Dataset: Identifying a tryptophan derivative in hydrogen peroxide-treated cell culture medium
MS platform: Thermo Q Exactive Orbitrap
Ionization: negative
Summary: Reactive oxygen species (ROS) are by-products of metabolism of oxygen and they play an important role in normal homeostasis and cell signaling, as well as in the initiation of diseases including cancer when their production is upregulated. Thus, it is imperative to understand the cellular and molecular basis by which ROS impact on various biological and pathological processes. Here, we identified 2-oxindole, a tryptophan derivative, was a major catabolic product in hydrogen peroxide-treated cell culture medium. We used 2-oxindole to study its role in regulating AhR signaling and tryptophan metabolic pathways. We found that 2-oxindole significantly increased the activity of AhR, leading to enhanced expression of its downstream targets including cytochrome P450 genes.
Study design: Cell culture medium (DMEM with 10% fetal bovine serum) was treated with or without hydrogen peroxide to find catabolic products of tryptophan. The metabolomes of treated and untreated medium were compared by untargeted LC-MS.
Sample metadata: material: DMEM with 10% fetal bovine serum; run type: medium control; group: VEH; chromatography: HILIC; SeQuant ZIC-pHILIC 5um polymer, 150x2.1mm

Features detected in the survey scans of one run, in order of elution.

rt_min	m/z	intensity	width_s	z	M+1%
7.19	235.170	2.1e4	242	-	-
7.21	219.077	7.1e4	21	-	-
7.21	161.046	2.9e4	5	-	-
7.21	90.029	2.5e4	21	-	-
7.23	186.113	4.7e4	19	-	-
7.23	106.060	4.0e4	16	-	-
7.23	268.946	3.3e4	19	-	-
7.23	201.113	3.0e4	25	-	-
7.23	155.946	2.8e4	29	-	-
7.23	622.995	2.3e4	43	-	-
7.25	94.996	7.5e4	14	-	-
7.25	311.070	3.7e4	17	-	-
7.25	239.140	1.9e4	84	-	-
7.28	283.164	7.1e4	14	-	-
7.28	276.044	2.3e4	17	-	-
7.28	305.052	1.9e4	14	-	-
7.30	290.181	2.4e4	17	-	-
7.30	248.057	2.4e4	14	-	-
7.32	207.077	6.2e4	16	-	-
7.32	188.077	5.1e4	18	-	-
7.32	137.132	2.8e4	14	-	-
7.32	204.055	2.3e4	17	-	-
7.32	113.060	2.0e4	91	-	-
7.34	94.996	5.8e4	12	-	-
7.36	222.099	1.6e5	18	-	-
7.36	136.100	8.0e4	16	-	-
7.36	170.079	5.9e4	17	-	-
7.36	131.083	5.8e4	18	-	-
7.36	132.867	5.6e4	54	-	-
7.36	91.039	5.3e4	36	-	-
7.36	152.001	2.5e4	14	-	-
7.36	147.029	1.8e4	14	-	-
7.38	286.129	5.9e4	10	-	-
7.38	302.001	5.1e4	10	-	-
7.38	384.995	5.0e4	9	-	-
7.38	190.050	4.4e4	16	-	-
7.38	91.005	1.9e4	27	-	-
7.41	130.060	1.3e5	18	1	7
7.41	289.094	8.3e4	9	-	-
7.41	140.071	3.3e4	57	-	-
7.41	260.998	2.7e4	13	-	-
7.41	306.014	1.9e4	6	-	-
7.43	130.059	1.1e5	13	-	-
7.43	135.055	9.2e4	21	-	-
7.43	94.963	7.3e4	13	-	-
7.43	195.026	7.2e4	14	-	-
7.43	129.031	3.6e4	10	-	-
7.43	212.834	1.9e4	36	-	-
7.45	114.029	4.7e4	18	-	-
7.45	217.034	2.8e4	17	-	-
7.45	235.072	2.7e4	18	-	-
7.45	150.016	2.7e4	16	-	-
7.45	189.009	2.3e4	19	-	-
7.45	157.016	2.1e4	16	-	-
7.47	159.022	5.9e4	19	-	-
7.47	215.064	3.0e4	9	-	-
7.49	133.079	7.8e4	13	-	-
7.49	213.012	1.9e4	14	-	-
7.51	218.029	1.5e5	13	-	-
7.54	173.031	2.2e4	16	-	-
7.56	196.047	4.8e4	13	-	-
7.56	240.011	2.8e4	9	-	-
7.58	135.030	8.8e4	22	-	-
7.58	237.950	4.8e4	35	-	-
7.60	281.013	2.8e4	10	-	-
7.60	222.874	2.7e4	19	-	-
7.60	315.928	1.9e4	43	-	-
7.62	119.034	3.5e4	22	-	-
7.64	316.921	6.9e4	11	-	-
7.64	330.069	6.3e4	14	-	-
7.64	249.893	6.0e4	10	-	-
7.64	150.920	3.7e4	15	-	-
7.64	251.890	3.4e4	10	-	-
7.64	224.871	2.4e4	18	-	-
7.64	253.889	2.1e4	9	-	-
7.67	339.927	8.7e4	15	1	17
7.67	123.988	7.5e4	15	-	-
7.67	106.060	5.7e4	15	-	-
7.67	124.983	4.4e4	13	-	-
7.67	401.899	3.2e4	11	-	-
7.67	164.963	2.9e4	11	-	-
7.67	357.938	2.9e4	14	-	-
7.67	338.931	2.5e4	15	-	-
7.67	152.918	2.4e4	13	-	-
7.67	240.074	2.0e4	23	-	-
7.67	130.991	1.9e4	19	-	-
7.69	231.943	1.6e5	13	-	-
7.69	273.076	8.0e4	16	1	12
7.69	222.063	4.8e4	15	-	-
7.69	148.969	3.7e4	19	-	-
7.69	180.941	2.8e4	15	-	-
7.69	162.939	2.7e4	15	-	-
7.69	200.042	2.2e4	15	-	-
7.69	279.085	2.2e4	23	-	-
7.69	252.074	2.1e4	18	-	-
7.71	192.088	8.2e4	19	-	-
7.71	146.932	3.5e4	18	-	-
7.71	186.958	3.4e4	16	-	-
7.71	417.905	3.1e4	15	-	-
7.71	146.998	2.4e4	16	-	-
7.71	278.048	2.0e4	13	-	-
7.73	101.980	7.1e4	22	-	-
7.73	184.062	4.8e4	36	-	-
7.73	185.083	3.1e4	32	-	-
7.73	143.035	2.7e4	28	-	-
7.73	238.058	2.1e4	21	-	-
7.73	251.032	2.1e4	19	-	-
7.73	252.930	1.9e4	18	-	-
7.75	147.962	2.1e4	19	-	-
7.77	131.083	4.7e4	17	-	-
7.77	146.997	3.5e4	19	-	-
7.77	159.886	2.3e4	23	-	-
7.79	236.953	6.9e4	36	-	-
7.79	136.100	5.8e4	17	-	-
7.79	314.931	3.0e4	43	-	-
7.79	257.935	2.6e4	11	-	-
7.79	207.945	2.0e4	21	-	-
7.79	185.962	1.9e4	21	-	-
7.79	204.055	1.9e4	12	-	-
7.79	278.125	1.8e4	26	-	-
7.81	215.064	4.9e4	8	-	-
7.81	188.077	4.6e4	17	-	-
7.81	209.041	3.2e4	11	-	-
7.81	391.909	2.5e4	27	-	-
7.84	130.113	9.2e4	13	-	-
7.84	130.059	8.2e4	14	-	-
7.84	85.999	2.7e4	16	-	-
7.84	170.079	2.3e4	9	-	-
7.84	147.030	1.9e4	17	-	-
7.86	94.996	7.2e4	23	-	-
7.86	106.059	6.3e4	15	-	-
7.86	231.023	4.2e4	13	-	-
7.86	79.029	2.2e4	15	-	-
7.86	155.035	2.1e4	26	-	-
7.86	134.059	2.1e4	48	-	-
7.88	203.067	4.3e4	20	-	-
7.88	118.917	4.2e4	7	-	-
7.88	233.021	3.6e4	11	-	-
7.88	304.053	3.6e4	9	-	-
7.88	340.055	2.5e4	21	-	-
7.91	210.078	5.0e4	30	-	-
7.91	168.027	3.6e4	16	-	-
7.91	299.079	3.0e4	26	-	-
7.91	196.062	2.8e4	26	-	-
7.91	239.035	2.6e4	15	-	-
7.91	264.147	2.0e4	24	-	-
7.91	220.084	1.9e4	26	-	-
7.91	192.033	1.9e4	19	-	-
7.93	171.067	2.0e5	38	-	-
7.93	108.019	1.3e5	30	-	-
7.93	106.020	7.2e4	28	-	-
7.93	187.062	6.9e4	29	-	-
7.93	116.927	6.7e4	17	-	-
7.93	161.046	6.1e4	32	-	-
7.93	158.046	6.1e4	37	-	-
7.93	201.078	4.8e4	22	-	-
7.93	133.059	4.4e4	16	-	-
7.93	146.013	2.7e4	18	-	-
7.93	140.985	2.1e4	16	-	-
7.99	94.997	6.7e4	9	-	-
7.99	74.024	5.0e4	23	-	-
7.99	91.039	4.9e4	12	-	-
7.99	176.001	3.8e4	16	-	-
7.99	104.034	2.5e4	19	-	-
8.02	320.011	1.5e5	12	-	-
8.02	116.034	1.1e5	19	-	-
8.02	194.905	5.0e4	55	-	-
8.02	188.036	4.8e4	17	-	-
8.02	194.049	4.8e4	19	-	-
8.02	153.060	3.3e4	13	-	-
8.02	139.006	3.1e4	61	-	-
8.02	93.045	3.0e4	20	-	-
8.02	146.077	2.6e4	15	-	-
8.02	397.989	2.5e4	11	-	-
8.02	232.026	1.9e4	19	-	-
8.02	239.059	1.9e4	23	-	-
8.02	148.076	1.9e4	20	-	-
8.04	137.035	1.5e5	23	-	-
8.04	156.052	7.5e4	15	-	-
8.04	150.039	7.4e4	16	-	-
8.04	153.053	7.3e4	16	-	-
8.04	325.091	5.1e4	16	-	-
8.04	319.077	2.6e4	16	-	-
8.04	331.105	2.4e4	16	-	-
8.04	206.034	2.2e4	14	-	-
8.04	406.001	2.1e4	14	-	-
8.04	212.048	2.1e4	13	-	-
8.04	399.987	2.0e4	13	-	-
8.04	377.048	1.9e4	16	-	-
8.06	121.028	6.5e4	76	-	-
8.06	272.019	1.8e4	77	-	-
8.08	147.030	2.0e4	19	-	-
8.10	225.064	1.0e5	18	-	-
8.10	265.057	2.2e4	22	-	-
8.13	199.037	3.6e4	23	-	-
8.13	124.990	3.2e4	19	-	-
8.17	132.067	1.8e5	16	-	-
8.17	106.020	7.1e4	8	-	-
8.17	241.084	2.5e4	24	-	-
8.17	223.073	1.9e4	24	-	-
8.19	306.033	4.1e4	14	-	-
8.21	108.019	1.7e5	16	-	-
8.21	175.062	1.7e5	19	1	11
8.21	177.077	1.5e5	20	1	7
8.21	189.078	1.5e5	14	-	-
8.21	162.066	1.4e5	16	-	-
8.21	172.062	1.3e5	20	-	-
8.21	90.009	1.2e5	16	-	-
8.21	68.013	1.2e5	21	-	-
8.21	173.083	1.0e5	20	1	9
8.21	146.071	1.0e5	20	-	-
8.21	202.073	1.0e5	19	-	-
8.21	134.071	8.8e4	17	-	-
8.21	106.060	8.7e4	27	-	-
8.21	161.046	7.9e4	20	-	-
8.21	158.046	7.7e4	13	-	-
8.21	225.089	7.4e4	14	-	-
8.21	135.067	7.0e4	14	-	-
8.21	160.062	6.9e4	16	-	-
8.21	187.062	6.9e4	19	-	-
8.21	174.078	6.5e4	19	-	-
8.21	184.062	6.4e4	16	-	-
8.21	116.024	6.3e4	19	-	-
8.21	117.020	6.1e4	16	-	-
8.21	214.073	5.7e4	14	-	-
8.21	84.019	5.6e4	16	-	-
8.21	210.078	5.5e4	17	-	-
8.21	188.057	5.5e4	16	-	-
8.21	212.094	5.3e4	16	-	-
8.21	148.062	5.2e4	12	-	-
8.21	201.078	5.2e4	17	-	-
8.21	185.083	5.1e4	14	-	-
8.21	228.089	5.1e4	19	-	-
8.21	151.062	4.8e4	15	-	-
8.21	183.067	4.6e4	20	-	-
8.21	93.008	4.6e4	9	-	-
8.21	173.046	4.4e4	19	-	-
8.21	203.093	4.4e4	48	-	-
8.21	119.024	4.2e4	13	-	-
8.21	156.056	4.2e4	16	-	-
8.21	211.073	4.0e4	20	-	-
8.21	133.040	4.0e4	20	-	-
8.21	98.035	3.9e4	16	-	-
8.21	237.089	3.7e4	14	-	-
8.21	104.024	3.6e4	14	-	-
8.21	193.072	3.5e4	16	-	-
8.21	188.094	3.4e4	20	-	-
8.21	123.067	3.3e4	13	-	-
8.21	107.055	3.3e4	42	-	-
8.21	147.030	3.1e4	4	-	-
8.21	252.100	3.1e4	17	-	-
8.21	227.105	3.1e4	19	-	-
8.21	201.089	3.1e4	17	-	-
8.21	119.035	2.8e4	16	-	-
8.21	169.051	2.7e4	13	-	-
8.21	191.057	2.7e4	46	-	-
8.21	170.046	2.4e4	15	-	-
8.21	178.061	2.3e4	20	-	-
8.21	149.082	2.2e4	13	-	-
8.21	143.035	2.2e4	20	-	-
8.21	269.116	2.1e4	17	-	-
8.21	107.015	2.1e4	25	-	-
8.21	232.084	2.0e4	53	-	-
8.21	182.046	2.0e4	24	-	-
8.21	179.057	1.9e4	8	-	-
8.21	89.013	1.9e4	17	-	-
8.21	220.084	1.9e4	16	-	-
8.21	197.057	1.9e4	48	-	-
8.21	224.094	1.9e4	54	-	-
8.21	181.072	1.8e4	16	-	-
8.21	219.088	1.8e4	16	-	-
8.23	187.097	5.1e4	29	-	-
8.23	215.023	3.3e4	20	-	-
8.23	370.869	2.3e4	41	-	-
8.26	94.963	7.1e4	17	-	-
8.26	300.870	3.4e4	14	-	-
8.26	298.914	2.4e4	86	-	-
8.28	215.837	1.0e5	15	-	-
8.28	91.039	4.2e4	17	-	-
8.28	217.835	3.8e4	16	-	-
8.28	224.803	3.1e4	18	-	-
8.28	283.078	3.0e4	23	-	-
8.28	316.739	2.4e4	11	-	-
8.28	172.999	2.3e4	31	-	-
8.30	188.905	3.5e4	11	-	-
8.30	159.031	2.7e4	20	-	-
8.30	157.025	1.8e4	20	-	-
8.33	157.051	1.1e5	7	-	-
8.33	117.048	2.5e4	21	-	-
8.37	171.066	1.8e5	24	-	-
8.40	151.025	3.8e4	21	-	-
8.40	358.881	2.5e4	72	-	-
8.40	335.004	2.1e4	18	-	-
8.40	222.098	1.8e4	18	-	-
8.42	161.038	9.2e4	19	-	-
8.42	162.959	8.2e4	64	-	-
8.42	168.948	2.0e4	41	-	-
8.44	172.917	2.8e4	25	-	-
8.46	157.051	8.8e4	6	-	-
8.46	94.996	7.9e4	15	-	-
8.46	96.984	5.3e4	225	-	-
8.46	206.046	3.8e4	85	-	-
8.46	161.046	3.2e4	6	-	-
8.46	250.037	2.3e4	85	-	-
8.49	116.958	4.3e4	385	-	-
8.49	172.998	2.6e4	51	-	-
8.51	188.939	7.8e4	65	-	-
8.51	91.039	4.4e4	12	-	-
8.51	234.932	4.1e4	59	-	-
8.53	194.939	1.6e5	81	-	-
8.53	310.902	1.2e5	42	-	-
8.53	210.931	6.5e4	49	-	-
8.53	180.033	4.1e4	17	-	-
8.53	204.913	2.5e4	66	-	-
8.53	246.930	2.2e4	34	-	-
8.56	157.051	1.1e5	5	-	-
8.56	180.957	4.8e4	34	1	15
8.56	161.046	4.6e4	5	-	-
8.58	122.966	7.3e4	84	-	-
8.58	152.970	3.3e4	38	-	-
8.60	174.954	1.8e5	115	-	-
8.60	208.934	1.8e5	49	-	-
8.60	134.972	1.2e5	69	-	-
8.60	140.965	6.7e4	58	-	-
8.60	292.892	6.3e4	37	-	-
8.60	286.912	4.6e4	37	-	-
8.60	311.902	2.6e4	38	-	-
8.62	152.995	5.8e4	19	-	-
8.62	134.960	4.8e4	41	-	-
8.62	228.932	4.7e4	53	-	-
8.62	222.914	4.1e4	38	-	-
8.62	288.909	2.1e4	42	-	-
8.62	232.065	2.0e4	28	-	-
8.65	157.051	1.7e5	12	-	-
8.65	149.046	1.0e5	14	-	-
8.65	156.942	9.0e4	54	-	-
8.65	106.059	5.4e4	15	-	-
8.65	156.954	5.4e4	56	-	-
8.65	91.039	5.1e4	11	-	-
8.65	155.946	5.0e4	113	-	-
8.65	187.062	4.9e4	18	-	-
8.65	184.062	4.5e4	18	-	-
8.65	184.967	3.8e4	64	-	-
8.65	154.086	2.8e4	57	-	-
8.65	185.083	2.7e4	22	-	-
8.65	209.934	1.9e4	52	-	-
8.67	161.046	4.8e4	15	-	-
8.74	179.034	6.5e4	24	-	-
8.76	94.963	7.2e4	11	-	-
8.78	255.133	6.9e4	16	-	-
8.78	116.094	4.9e4	9	-	-
8.78	233.078	2.0e4	15	-	-
8.78	252.039	1.9e4	16	-	-
8.80	116.048	4.7e4	17	-	-
8.80	261.146	3.1e4	14	-	-
8.80	214.054	2.3e4	17	-	-
8.80	152.001	2.0e4	20	-	-
8.85	156.063	4.6e4	17	-	-
8.85	174.061	4.5e4	14	-	-
8.85	121.081	4.2e4	15	-	-
8.85	262.029	2.2e4	14	-	-
8.87	290.037	1.4e5	18	-	-
8.87	146.965	2.4e4	47	-	-
8.89	94.996	7.8e4	12	-	-
8.89	296.051	2.6e4	18	-	-
8.89	200.053	2.0e4	17	-	-
8.89	212.059	1.8e4	17	-	-
8.91	91.039	5.1e4	10	-	-
8.91	166.957	4.8e4	88	-	-
8.91	198.980	4.7e4	23	-	-
8.93	111.019	8.5e4	27	-	-
8.93	161.046	4.7e4	7	-	-
8.93	106.059	4.5e4	20	-	-
8.93	185.083	2.4e4	12	-	-
8.96	157.051	1.3e5	9	-	-
8.96	184.062	3.9e4	6	-	-
8.98	94.963	5.9e4	17	-	-
9.00	282.084	7.0e4	15	1	14
9.00	91.039	5.7e4	9	-	-
9.00	143.034	2.9e4	15	-	-
9.00	132.029	2.3e4	23	-	-
9.02	118.917	6.2e4	10	-	-
9.08	293.038	3.2e4	14	-	-
9.10	116.062	9.1e4	14	-	-
9.10	94.962	7.8e4	40	-	-
9.12	115.058	1.0e5	16	-	-
9.12	118.068	6.5e4	14	-	-
9.12	106.020	5.9e4	12	-	-
9.12	160.062	5.4e4	24	-	-
9.12	106.060	4.5e4	21	-	-
9.12	137.046	3.8e4	15	-	-
9.12	177.063	2.7e4	14	-	-
9.14	157.051	1.9e5	15	-	-
9.14	159.067	1.6e5	12	-	-
9.14	171.067	1.6e5	12	-	-
9.14	90.009	1.1e5	12	-	-
9.14	149.046	1.0e5	39	-	-
9.14	187.062	6.8e4	12	-	-
9.14	105.018	6.6e4	25	-	-
9.14	116.024	5.9e4	12	-	-
